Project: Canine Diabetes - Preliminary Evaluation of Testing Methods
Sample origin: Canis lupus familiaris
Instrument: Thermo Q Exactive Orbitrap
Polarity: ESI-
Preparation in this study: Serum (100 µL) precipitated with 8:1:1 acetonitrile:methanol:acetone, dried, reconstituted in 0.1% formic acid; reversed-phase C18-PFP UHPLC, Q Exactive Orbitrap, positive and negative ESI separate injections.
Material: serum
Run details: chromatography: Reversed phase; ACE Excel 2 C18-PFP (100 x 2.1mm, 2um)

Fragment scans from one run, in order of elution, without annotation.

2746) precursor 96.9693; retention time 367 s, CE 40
```
78.9585 [1.00]
96.9691 [0.16]
```

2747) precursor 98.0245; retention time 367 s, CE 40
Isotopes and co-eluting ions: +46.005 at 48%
```
78.9585 [1.00]
98.0244 [0.22]
```

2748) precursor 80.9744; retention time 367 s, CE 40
```
54.7014 [1.00]
```

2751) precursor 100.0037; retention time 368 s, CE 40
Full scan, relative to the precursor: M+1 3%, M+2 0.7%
```
72.9925 [1.00]
100.0037 [0.05]
```

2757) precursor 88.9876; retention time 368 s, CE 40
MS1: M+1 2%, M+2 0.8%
```
60.9924 [1.00]
88.9876 [0.68]
```

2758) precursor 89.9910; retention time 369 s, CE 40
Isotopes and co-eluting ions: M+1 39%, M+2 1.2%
```
60.9924 [1.00]
89.9912 [0.05]
```

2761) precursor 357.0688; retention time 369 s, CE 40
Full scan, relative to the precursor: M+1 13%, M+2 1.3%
```
88.9877 [1.00]
60.9925 [0.28]
```

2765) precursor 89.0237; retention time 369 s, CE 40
```
60.9924 [1.00]
```

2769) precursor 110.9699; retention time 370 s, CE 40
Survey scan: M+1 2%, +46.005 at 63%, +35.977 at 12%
```
68.0136 [1.00]
65.9980 [0.74]
110.9699 [0.69]
83.0252 [0.58]
66.9910 [0.55]
```

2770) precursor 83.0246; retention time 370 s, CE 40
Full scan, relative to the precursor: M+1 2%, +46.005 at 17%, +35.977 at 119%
```
83.0246 [1.00]
68.0010 [0.02]
```

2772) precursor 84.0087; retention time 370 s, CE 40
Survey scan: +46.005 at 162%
```
84.0087 [1.00]
68.0008 [0.72]
```

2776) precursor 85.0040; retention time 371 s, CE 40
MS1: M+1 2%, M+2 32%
```
85.0039 [1.00]
57.9928 [0.06]
```

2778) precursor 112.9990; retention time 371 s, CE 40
```
68.9952 [1.00]
```

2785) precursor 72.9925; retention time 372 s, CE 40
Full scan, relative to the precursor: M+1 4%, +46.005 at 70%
```
72.9926 [1.00]
72.0084 [0.01]
```

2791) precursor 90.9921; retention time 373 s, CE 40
```
62.9967 [1.00]
65.0139 [0.88]
60.9924 [0.80]
72.9926 [0.71]
90.9920 [0.55]
61.9957 [0.52]
```

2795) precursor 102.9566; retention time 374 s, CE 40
```
59.0132 [1.00]
```

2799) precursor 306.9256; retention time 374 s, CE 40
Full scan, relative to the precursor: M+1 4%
```
144.9457 [1.00]
90.9710 [0.29]
216.9308 [0.14]
```

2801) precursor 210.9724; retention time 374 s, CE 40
```
138.9878 [1.00]
92.0824 [0.46]
147.0447 [0.27]
72.9928 [0.27]
164.0716 [0.27]
81.8762 [0.21]
92.0877 [0.20]
173.0864 [0.19]
138.9294 [0.19]
71.8885 [0.18]
```

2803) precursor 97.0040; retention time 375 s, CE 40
```
78.9585 [1.00]
```

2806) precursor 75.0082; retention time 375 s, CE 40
```
75.0083 [1.00]
72.9926 [0.04]
```

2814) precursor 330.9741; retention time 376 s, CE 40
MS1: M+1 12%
```
123.0088 [1.00]
124.0170 [0.59]
138.0325 [0.58]
218.9973 [0.55]
79.9567 [0.43]
139.0402 [0.40]
80.9649 [0.35]
240.9782 [0.20]
144.9457 [0.10]
102.9473 [0.08]
92.0819 [0.07]
238.9134 [0.05]
95.0139 [0.04]
245.1100 [0.04]
```

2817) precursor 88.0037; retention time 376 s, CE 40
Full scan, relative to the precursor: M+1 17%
```
60.9925 [1.00]
88.0037 [0.10]
59.0471 [0.04]
```

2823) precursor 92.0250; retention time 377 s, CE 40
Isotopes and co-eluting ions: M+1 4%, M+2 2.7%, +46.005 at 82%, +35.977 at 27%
```
65.0139 [1.00]
92.0251 [0.15]
```

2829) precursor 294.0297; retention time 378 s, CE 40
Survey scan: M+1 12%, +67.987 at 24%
```
127.9665 [1.00]
164.0727 [0.73]
147.0449 [0.56]
173.9723 [0.51]
294.0301 [0.48]
92.0815 [0.16]
92.0861 [0.14]
228.0702 [0.09]
72.0086 [0.09]
99.9724 [0.08]
173.8480 [0.08]
```

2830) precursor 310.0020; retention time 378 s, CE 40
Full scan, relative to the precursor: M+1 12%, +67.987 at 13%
```
220.0067 [1.00]
127.9444 [0.90]
92.0843 [0.64]
83.9537 [0.57]
234.9604 [0.50]
181.1121 [0.50]
155.1386 [0.45]
146.9473 [0.44]
```

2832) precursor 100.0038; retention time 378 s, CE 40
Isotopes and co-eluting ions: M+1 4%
```
72.9925 [1.00]
100.0037 [0.05]
```

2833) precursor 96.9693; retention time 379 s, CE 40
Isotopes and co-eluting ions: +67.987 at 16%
```
78.9585 [1.00]
96.9691 [0.17]
```

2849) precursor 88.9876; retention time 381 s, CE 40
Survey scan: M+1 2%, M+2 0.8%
```
60.9924 [1.00]
88.9876 [0.68]
```

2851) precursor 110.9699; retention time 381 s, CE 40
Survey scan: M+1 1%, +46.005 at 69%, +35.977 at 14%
```
65.9980 [1.00]
68.0138 [0.74]
67.0300 [0.54]
82.0296 [0.52]
66.0344 [0.49]
```

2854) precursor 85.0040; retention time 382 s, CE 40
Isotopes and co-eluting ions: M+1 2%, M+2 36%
```
85.0039 [1.00]
57.9928 [0.07]
```

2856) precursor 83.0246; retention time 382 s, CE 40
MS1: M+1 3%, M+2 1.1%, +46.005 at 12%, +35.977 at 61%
```
83.0247 [1.00]
68.0008 [0.02]
```

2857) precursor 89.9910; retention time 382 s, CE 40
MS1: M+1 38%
```
60.9924 [1.00]
89.9911 [0.05]
61.9958 [0.05]
```

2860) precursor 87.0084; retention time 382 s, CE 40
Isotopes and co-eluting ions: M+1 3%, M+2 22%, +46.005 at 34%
```
87.0084 [1.00]
59.0130 [0.05]
```

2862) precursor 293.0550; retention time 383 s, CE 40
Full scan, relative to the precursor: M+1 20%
```
92.0845 [1.00]
138.0309 [0.45]
62.3308 [0.31]
```

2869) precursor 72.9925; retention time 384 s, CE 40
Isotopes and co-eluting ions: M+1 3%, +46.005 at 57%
```
72.9926 [1.00]
```

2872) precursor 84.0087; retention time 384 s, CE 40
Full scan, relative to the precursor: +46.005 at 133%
```
68.0008 [1.00]
```

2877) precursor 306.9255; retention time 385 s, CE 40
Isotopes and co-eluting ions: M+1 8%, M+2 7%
```
144.9457 [1.00]
90.9711 [0.29]
216.9306 [0.15]
```

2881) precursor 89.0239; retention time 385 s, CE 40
```
60.9924 [1.00]
```

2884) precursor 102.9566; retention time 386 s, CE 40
```
59.0133 [1.00]
```

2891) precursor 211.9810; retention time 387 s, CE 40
```
72.9925 [1.00]
88.9879 [0.21]
92.0833 [0.16]
100.0041 [0.15]
113.9451 [0.13]
121.9869 [0.12]
```

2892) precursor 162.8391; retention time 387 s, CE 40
```
162.8391 [1.00]
118.9928 [0.21]
92.0845 [0.04]
72.9926 [0.03]
75.9882 [0.03]
```

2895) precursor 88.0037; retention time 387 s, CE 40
```
60.9925 [1.00]
88.0040 [0.16]
```

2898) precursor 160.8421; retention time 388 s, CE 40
```
160.8422 [1.00]
73.0289 [0.10]
59.0131 [0.06]
71.0135 [0.05]
104.9862 [0.03]
85.0298 [0.03]
88.0032 [0.03]
116.1143 [0.03]
```

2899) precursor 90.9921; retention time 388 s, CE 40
```
90.9921 [1.00]
65.0139 [0.97]
60.9926 [0.78]
72.9926 [0.45]
62.9969 [0.32]
61.9960 [0.26]
53.9726 [0.20]
50.0418 [0.19]
86.9996 [0.18]
```

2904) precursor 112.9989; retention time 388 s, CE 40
```
68.9952 [1.00]
```

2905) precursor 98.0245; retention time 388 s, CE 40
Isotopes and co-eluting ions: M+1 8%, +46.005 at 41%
```
78.9586 [1.00]
98.0245 [0.21]
```

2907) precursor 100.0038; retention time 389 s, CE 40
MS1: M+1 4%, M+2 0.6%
```
72.9925 [1.00]
100.0037 [0.06]
```

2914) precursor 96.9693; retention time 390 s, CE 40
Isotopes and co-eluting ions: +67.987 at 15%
```
78.9585 [1.00]
96.9691 [0.19]
```

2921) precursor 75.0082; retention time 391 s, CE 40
```
75.0083 [1.00]
72.9925 [0.05]
```

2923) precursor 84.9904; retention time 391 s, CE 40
```
57.9928 [1.00]
```

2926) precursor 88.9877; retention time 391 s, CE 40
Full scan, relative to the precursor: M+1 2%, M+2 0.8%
```
60.9924 [1.00]
88.9876 [0.61]
```

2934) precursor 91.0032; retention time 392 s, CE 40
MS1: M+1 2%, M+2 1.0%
```
65.0139 [1.00]
61.9961 [0.77]
72.9923 [0.73]
60.9924 [0.68]
```

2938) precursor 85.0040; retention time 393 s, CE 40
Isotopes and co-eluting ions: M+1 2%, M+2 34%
```
85.0039 [1.00]
57.9928 [0.05]
```

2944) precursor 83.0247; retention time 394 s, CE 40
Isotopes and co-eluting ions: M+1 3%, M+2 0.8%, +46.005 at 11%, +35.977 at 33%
```
83.0246 [1.00]
68.0008 [0.01]
```

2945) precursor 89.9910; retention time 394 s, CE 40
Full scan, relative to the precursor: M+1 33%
```
60.9924 [1.00]
89.9912 [0.05]
61.9958 [0.04]
```

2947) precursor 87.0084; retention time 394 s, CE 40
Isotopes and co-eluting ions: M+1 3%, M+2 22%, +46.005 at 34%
```
87.0083 [1.00]
54.1604 [0.04]
```

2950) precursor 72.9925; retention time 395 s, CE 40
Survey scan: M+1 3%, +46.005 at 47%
```
72.9926 [1.00]
66.5645 [0.01]
```

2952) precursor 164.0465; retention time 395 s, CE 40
```
136.9325 [1.00]
96.9694 [0.43]
108.9374 [0.25]
78.9585 [0.21]
92.0827 [0.06]
```

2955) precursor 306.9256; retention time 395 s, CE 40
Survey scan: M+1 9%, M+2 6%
```
144.9456 [1.00]
90.9711 [0.26]
216.9307 [0.13]
```

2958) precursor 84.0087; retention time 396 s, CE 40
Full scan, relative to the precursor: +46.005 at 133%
```
84.0088 [1.00]
68.0010 [0.72]
```

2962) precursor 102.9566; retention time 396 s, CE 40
```
59.0131 [1.00]
```

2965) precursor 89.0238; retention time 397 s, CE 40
```
60.9924 [1.00]
```

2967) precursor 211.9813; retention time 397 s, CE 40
```
72.9926 [1.00]
88.9875 [0.16]
88.4577 [0.15]
86.3120 [0.12]
```
